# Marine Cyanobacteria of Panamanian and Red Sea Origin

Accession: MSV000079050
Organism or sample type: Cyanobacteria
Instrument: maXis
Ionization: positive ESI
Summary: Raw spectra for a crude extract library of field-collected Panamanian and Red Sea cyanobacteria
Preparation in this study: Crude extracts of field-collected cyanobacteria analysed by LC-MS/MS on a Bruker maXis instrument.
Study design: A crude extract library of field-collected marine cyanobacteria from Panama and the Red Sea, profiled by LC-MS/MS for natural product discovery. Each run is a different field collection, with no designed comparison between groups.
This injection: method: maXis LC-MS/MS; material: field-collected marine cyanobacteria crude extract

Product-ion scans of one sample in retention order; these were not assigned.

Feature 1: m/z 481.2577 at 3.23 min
166.094  5
209.118  5
293.143  4
307.934  4
481.261  100

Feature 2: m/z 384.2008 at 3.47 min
95.050  6
119.086  5
133.086  9
137.128  7
156.143  8
170.054  6
177.113  6
178.118  8
183.149  33
184.151  6
185.152  5
203.116  4
205.132  100
206.137  8
213.146  6
222.138  6
240.110  7
261.215  6
306.114  4
348.196  5
373.713  5
382.700  6
384.205  29

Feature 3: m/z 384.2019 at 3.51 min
133.086  15
146.092  6
156.131  8
178.120  13
183.150  4
184.150  8
199.125  6
205.131  100
206.134  8
237.107  4
323.185  8
346.166  6
373.208  7

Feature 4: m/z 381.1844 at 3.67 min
123.080  4
125.062  5
133.085  3
149.093  7
156.138  31
183.148  100
184.152  23
197.135  5
199.135  4
205.132  7
212.035  4
227.063  5
230.113  5
253.035  6
280.184  4
281.172  3
293.194  9
293.698  5
333.967  5
337.115  5
346.191  4
374.156  4
379.141  4
379.186  5
381.185  18

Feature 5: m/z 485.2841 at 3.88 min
121.064  69
170.101  42
189.127  26
197.118  41
227.139  29
265.108  29
267.142  33
269.131  27
290.133  30
291.196  38
295.145  29
297.172  41
319.236  46
337.256  75
338.250  25
412.284  75
413.279  52
430.296  61
432.303  63
437.721  39
448.306  70
466.317  100
467.314  67
470.294  26
482.248  28
483.218  44
483.251  81
483.287  30
485.289  83

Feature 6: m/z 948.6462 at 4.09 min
227.136  5
244.192  6
319.255  6
337.252  12
357.358  6
412.281  45
413.288  16
414.291  11
430.299  33
431.297  8
448.306  7
449.308  8
466.319  24
467.319  11
471.296  5
483.324  6
488.298  100
489.300  14
490.304  4
504.260  4
505.261  12
717.943  5
718.422  7
931.622  20
932.622  13
932.636  13
933.611  5
948.651  10

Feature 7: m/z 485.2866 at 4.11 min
83.036  10
138.093  9
145.098  10
171.113  13
184.098  10
188.155  10
198.111  11
199.116  9
201.156  14
202.164  10
209.131  23
213.157  16
223.757  10
227.141  26
237.111  9
239.123  8
259.069  12
319.240  24
337.252  29
338.247  10
357.730  10
412.281  100
413.273  37
414.288  14
430.290  37
431.294  24
448.301  30
449.314  13
466.318  67
467.223  9
467.314  33
470.294  14
476.291  15
477.279  9
483.214  10
485.283  47

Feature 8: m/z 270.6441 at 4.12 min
123.077  56
155.037  51
171.096  40
181.101  47
187.109  40
197.087  43
226.164  40
227.120  26
244.135  35
245.149  44
253.131  77
254.201  35
259.088  65
262.140  100
269.130  35

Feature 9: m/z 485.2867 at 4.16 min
145.101  9
158.080  14
159.116  12
198.111  14
199.147  11
209.131  15
211.144  17
213.164  12
223.149  11
225.158  8
226.173  8
227.146  29
252.162  9
253.189  9
295.232  12
303.112  12
318.200  9
319.240  27
320.246  30
337.251  43
338.251  21
395.264  9
412.284  100
413.276  32
414.300  14
430.295  46
431.294  18
448.304  41
449.297  11
466.317  78
467.316  26
469.326  9
470.286  21
476.281  10
476.781  13
485.290  37

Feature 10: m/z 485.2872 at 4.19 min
133.102  8
158.080  9
160.120  7
163.108  11
197.130  7
209.133  9
213.162  10
223.148  8
227.143  9
227.177  9
229.157  11
239.183  10
255.174  7
295.203  11
295.243  13
304.191  7
319.240  23
320.242  11
337.250  53
338.254  23
370.233  11
412.284  75
413.278  37
414.277  12
430.296  40
431.295  26
448.306  38
449.311  15
466.315  74
467.319  45
470.289  29
471.284  9
476.282  16
476.784  9
483.280  7
485.292  100

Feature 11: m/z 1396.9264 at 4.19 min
337.249  7
412.283  33
413.291  11
430.294  63
431.298  19
432.298  5
448.304  53
449.308  18
450.309  4
466.314  100
467.318  40
468.320  5
931.620  69
932.626  38
933.633  20
935.631  3
1396.941  9

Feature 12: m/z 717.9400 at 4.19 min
158.082  8
209.127  9
213.162  8
250.110  6
305.193  6
319.236  12
327.143  9
337.250  27
338.257  9
377.164  9
379.237  6
395.234  7
412.285  86
413.288  22
430.293  31
431.301  18
448.307  19
449.329  6
466.318  42
467.323  10
468.314  8
475.250  6
479.130  6
485.782  6
486.293  12
488.296  22
489.304  8
504.263  100
505.264  38
506.268  7
522.270  18
523.282  7
524.216  6
530.739  6
716.292  6
717.945  33

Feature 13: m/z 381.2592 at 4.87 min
109.066  7
159.118  6
320.071  6
379.243  18
381.263  100

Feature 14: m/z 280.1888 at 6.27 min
106.859  7
137.095  6
150.088  22
152.104  12
175.160  7
193.087  8
194.077  6
195.088  10
196.090  5
224.130  39
225.127  16
278.142  4
280.191  100

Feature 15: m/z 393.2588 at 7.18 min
149.018  11
177.129  5
347.184  6
359.933  6
388.237  7
391.192  5
393.260  100

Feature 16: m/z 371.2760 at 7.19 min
109.099  9
123.042  7
135.012  6
135.115  4
222.106  6
263.015  6
268.259  4
279.269  4
289.249  5
307.264  4
325.301  6
353.268  100
354.275  24
355.278  10
356.275  5
369.145  4

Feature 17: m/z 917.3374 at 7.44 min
298.072  6
678.006  6
755.201  4
770.207  6
789.984  4
873.321  7
875.290  4
887.320  5
917.346  100

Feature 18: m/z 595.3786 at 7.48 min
161.134  4
184.107  3
186.091  7
251.127  3
301.132  3
302.317  4
315.164  3
331.173  3
333.201  3
480.962  3
510.269  3
548.984  3
558.686  5
593.320  3
593.369  3
593.435  3
595.382  100

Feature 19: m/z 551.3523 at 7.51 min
139.072  5
156.082  4
178.104  4
186.087  3
227.093  4
261.154  4
290.054  4
303.144  3
336.149  4
465.258  10
507.348  4
520.754  5
549.734  4
551.356  100

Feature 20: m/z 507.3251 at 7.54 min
142.056  4
200.097  5
321.200  6
367.738  6
470.912  6
507.330  100

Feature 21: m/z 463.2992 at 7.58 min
127.037  3
134.096  9
142.060  3
143.027  3
156.079  7
179.008  7
181.001  5
186.092  4
215.090  4
219.070  4
219.093  7
223.210  5
244.970  4
333.212  8
337.160  10
357.107  5
377.188  12
391.147  5
427.201  5
435.760  5
440.167  6
460.276  4
461.111  5
461.234  4
463.303  100

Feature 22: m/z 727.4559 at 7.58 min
141.118  6
247.151  6
335.127  4
363.249  7
388.251  4
437.834  6
483.360  4
579.863  6
727.459  100

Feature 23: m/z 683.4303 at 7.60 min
331.175  5
363.251  9
365.196  4
373.170  7
375.263  4
418.257  8
460.244  8
597.314  5
622.235  5
644.234  5
679.485  10
683.436  100

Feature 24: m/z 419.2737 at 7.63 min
163.063  7
171.080  7
215.181  5
293.138  5
319.222  5
333.164  5
354.211  8
399.126  7
416.652  8
417.261  5
419.277  100

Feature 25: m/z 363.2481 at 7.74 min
105.069  3
243.109  4
361.125  3
361.235  10
363.250  100

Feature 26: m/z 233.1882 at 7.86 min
75.023  5
105.069  4
119.081  6
129.073  5
133.018  5
133.061  7
135.116  3
144.095  3
145.054  5
145.100  3
147.116  8
153.070  5
157.100  5
159.120  3
160.082  4
161.092  7
162.093  3
175.109  8
184.124  4
185.107  3
187.106  4
189.122  6
189.160  4
199.142  3
201.126  9
202.133  3
203.116  5
203.139  9
208.120  6
217.160  63
218.162  6
231.160  5
233.190  100

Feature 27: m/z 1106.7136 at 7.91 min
99.080  8
229.050  9
549.506  7
853.485  8
1106.716  100

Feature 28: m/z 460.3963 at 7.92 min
129.097  18
156.070  33
193.120  25
202.081  17
256.157  25
287.079  40
293.173  16
295.147  17
315.184  48
316.183  33
333.106  25
337.231  25
356.098  22
363.259  31
364.119  23
365.109  29
370.102  25
370.133  25
376.116  18
377.188  29
378.112  23
379.114  38
385.112  20
400.119  25
419.678  18
423.163  40
423.651  22
432.151  20
432.659  43
441.164  49
441.325  73
442.345  22
460.396  100

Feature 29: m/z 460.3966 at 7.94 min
156.084  21
165.104  19
195.067  18
208.135  24
307.081  37
315.184  22
316.189  18
325.172  27
337.164  38
344.092  23
351.096  27
359.225  25
367.025  26
373.093  25
375.189  29
378.113  21
379.094  19
384.110  17
391.126  26
397.121  19
398.130  29
405.130  24
418.171  17
423.160  33
424.671  25
432.161  66
432.661  31
433.162  18
441.171  30
441.325  59
441.665  26
457.367  19
458.336  25
460.401  100

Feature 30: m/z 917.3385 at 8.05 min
293.170  5
477.769  3
544.003  2
553.592  3
677.982  2
727.219  3
730.322  2
783.211  2
789.989  3
824.737  2
873.326  7
874.316  4
875.332  2
876.322  2
917.343  100

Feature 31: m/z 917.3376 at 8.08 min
293.183  3
312.976  4
361.239  3
403.227  4
427.178  3
467.208  3
730.222  3
750.698  4
757.239  2
801.205  3
875.300  5
886.315  3
887.300  3
917.339  100

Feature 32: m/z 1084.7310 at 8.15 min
128.105  20
142.085  10
156.102  39
168.099  17
185.123  8
197.164  10
225.161  20
227.176  34
265.187  11
281.185  28
283.201  27
293.179  9
296.197  33
312.230  20
324.216  10
338.238  23
409.281  36
410.285  11
412.277  13
422.288  13
437.317  8
450.309  16
451.330  23
535.400  9
563.383  47
564.382  33
578.401  16
636.449  9
676.461  48
677.458  17
789.544  25
790.537  16
858.629  9
972.653  14
1082.682  9
1084.737  100

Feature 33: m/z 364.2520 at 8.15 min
120.097  18
179.031  19
255.051  20
302.102  18
341.356  18
361.233  33
362.240  40
364.255  100

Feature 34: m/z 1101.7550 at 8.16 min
137.054  26
156.095  33
396.275  22
409.275  33
561.852  31
562.848  33
578.404  25
676.468  51
790.535  23
914.451  33
1084.736  93
1085.732  100
1085.847  25
1086.740  28
1099.734  22

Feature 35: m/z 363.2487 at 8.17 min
195.122  6
267.188  5
324.154  5
324.195  4
360.218  6
360.342  5
361.179  5
361.234  71
363.252  100

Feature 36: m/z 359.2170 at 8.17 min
91.893  6
110.111  6
194.122  4
195.139  4
201.151  6
246.113  7
257.174  6
277.220  10
294.216  7
308.992  6
321.240  6
323.256  7
335.972  6
339.199  6
341.247  4
341.352  5
359.217  100

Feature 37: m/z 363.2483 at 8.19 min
117.065  5
133.088  3
136.072  5
173.131  7
192.102  5
194.006  4
195.123  6
262.012  3
300.011  5
303.948  5
342.235  5
360.217  4
361.118  4
361.233  60
363.250  100

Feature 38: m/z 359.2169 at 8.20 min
105.074  4
110.878  5
185.080  4
277.214  4
278.218  4
281.162  3
281.238  4
293.208  4
305.245  3
321.241  5
326.702  5
351.286  4
357.220  5
359.219  100

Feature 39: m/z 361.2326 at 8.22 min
105.070  8
112.979  5
114.974  5
131.084  4
133.081  7
195.120  10
207.052  5
313.186  7
324.366  4
358.366  9
359.218  43
359.375  8
361.235  100

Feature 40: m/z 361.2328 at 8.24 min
127.039  4
131.081  3
137.095  4
149.037  5
177.115  4
195.125  3
322.191  5
324.362  7
345.096  5
358.366  10
359.219  47
359.259  7
359.369  14
361.235  100
